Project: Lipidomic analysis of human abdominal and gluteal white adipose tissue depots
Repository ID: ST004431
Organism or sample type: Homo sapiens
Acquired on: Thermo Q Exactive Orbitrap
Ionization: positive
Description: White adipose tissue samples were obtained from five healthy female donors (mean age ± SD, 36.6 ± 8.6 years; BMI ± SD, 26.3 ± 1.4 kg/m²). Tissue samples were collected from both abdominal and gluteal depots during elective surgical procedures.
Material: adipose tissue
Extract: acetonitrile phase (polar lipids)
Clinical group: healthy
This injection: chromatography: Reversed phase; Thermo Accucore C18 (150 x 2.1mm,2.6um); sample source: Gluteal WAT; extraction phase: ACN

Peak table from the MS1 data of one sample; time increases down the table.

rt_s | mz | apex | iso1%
602 | 881.5031 | 1.6e5 | -
602 | 773.5490 | 1.5e5 | -
602 | 369.4292 | 1.3e5 | -
602 | 1132.3362 | 1.2e5 | -
602 | 371.3272 | 1.1e5 | -
602 | 255.1592 | 1.0e5 | -
602 | 674.4123 | 9.8e4 | -
602 | 571.9310 | 9.8e4 | -
605 | 984.5138 | 3.6e5 | 45
605 | 522.5985 | 3.3e5 | 41
605 | 840.5125 | 3.2e5 | 48
605 | 878.5211 | 3.1e5 | -
605 | 293.2114 | 1.5e5 | -
605 | 820.5828 | 1.3e5 | -
605 | 923.4894 | 1.2e5 | -
605 | 640.3940 | 1.2e5 | -
605 | 302.1444 | 8.4e4 | -
608 | 776.5437 | 5.6e5 | 49
608 | 784.4875 | 3.9e5 | -
608 | 858.5218 | 2.8e5 | -
608 | 460.3642 | 9.4e4 | -
608 | 363.2928 | 9.4e4 | -
610 | 1000.2876 | 3.1e5 | -
610 | 497.4572 | 1.1e5 | -
610 | 351.0995 | 9.8e4 | -
610 | 408.2302 | 8.4e4 | -
613 | 700.5744 | 3.1e5 | -
613 | 519.4396 | 2.3e5 | -
613 | 756.5910 | 1.9e5 | -
613 | 358.2015 | 1.7e5 | -
613 | 370.1288 | 8.9e4 | -
616 | 730.5751 | 4.7e5 | 51
616 | 786.5019 | 1.9e5 | -
616 | 352.8978 | 1.6e5 | -
616 | 488.8733 | 1.5e5 | -
616 | 515.8925 | 1.2e5 | -
616 | 553.3911 | 1.0e5 | -
616 | 737.5334 | 9.9e4 | -
619 | 764.5205 | 4.6e5 | 56
619 | 906.6090 | 2.9e5 | -
619 | 436.8713 | 1.1e5 | -
619 | 422.3270 | 8.0e4 | -
621 | 778.0740 | 4.8e5 | 107
621 | 822.5996 | 4.6e5 | 57
621 | 911.5706 | 3.1e5 | 45
621 | 760.4884 | 3.0e5 | -
621 | 531.4872 | 2.5e5 | -
621 | 792.4917 | 2.5e5 | -
621 | 686.5137 | 1.9e5 | -
621 | 804.5904 | 1.8e5 | -
621 | 900.5702 | 1.6e5 | -
621 | 792.6515 | 1.2e5 | -
621 | 860.6156 | 1.0e5 | -
621 | 342.3734 | 9.0e4 | -
621 | 272.9447 | 8.0e4 | -
624 | 860.5714 | 4.8e5 | 45
624 | 776.0985 | 4.4e5 | -
624 | 791.0810 | 4.2e5 | 52
624 | 798.0650 | 3.7e5 | -
624 | 882.5592 | 2.3e5 | -
624 | 785.0556 | 2.0e5 | -
624 | 765.1071 | 1.3e5 | -
624 | 571.4618 | 1.1e5 | -
627 | 862.5572 | 3.8e5 | 55
627 | 753.7063 | 2.5e5 | -
627 | 751.6031 | 2.5e5 | -
627 | 924.5300 | 2.1e5 | -
627 | 886.6323 | 1.2e5 | -
627 | 505.3911 | 1.2e5 | -
627 | 287.1490 | 1.0e5 | -
627 | 593.9448 | 9.3e4 | -
629 | 802.5589 | 2.5e5 | -
629 | 810.5270 | 1.5e5 | -
629 | 299.1105 | 1.3e5 | -
629 | 368.8832 | 1.3e5 | -
629 | 267.1722 | 1.2e5 | -
629 | 850.7879 | 1.2e5 | -
629 | 514.4841 | 1.1e5 | -
629 | 339.2895 | 9.1e4 | -
632 | 430.9145 | 5.0e5 | -
632 | 473.3996 | 4.9e5 | -
632 | 818.5678 | 3.7e5 | 69
632 | 493.3510 | 2.2e5 | -
632 | 659.2881 | 1.7e5 | -
632 | 469.3294 | 1.6e5 | -
632 | 294.9392 | 1.4e5 | -
632 | 415.2730 | 1.3e5 | -
632 | 775.5396 | 1.1e5 | -
632 | 437.8757 | 9.9e4 | -
632 | 343.1317 | 9.6e4 | -
632 | 269.2478 | 8.4e4 | -
635 | 780.6326 | 5.6e5 | 40
635 | 546.4870 | 3.6e5 | -
635 | 524.5050 | 3.2e5 | -
635 | 838.5585 | 2.9e5 | 52
635 | 736.5294 | 2.6e5 | -
635 | 566.8895 | 1.6e5 | -
635 | 672.5409 | 1.5e5 | -
635 | 379.9170 | 1.4e5 | -
635 | 682.3649 | 1.3e5 | -
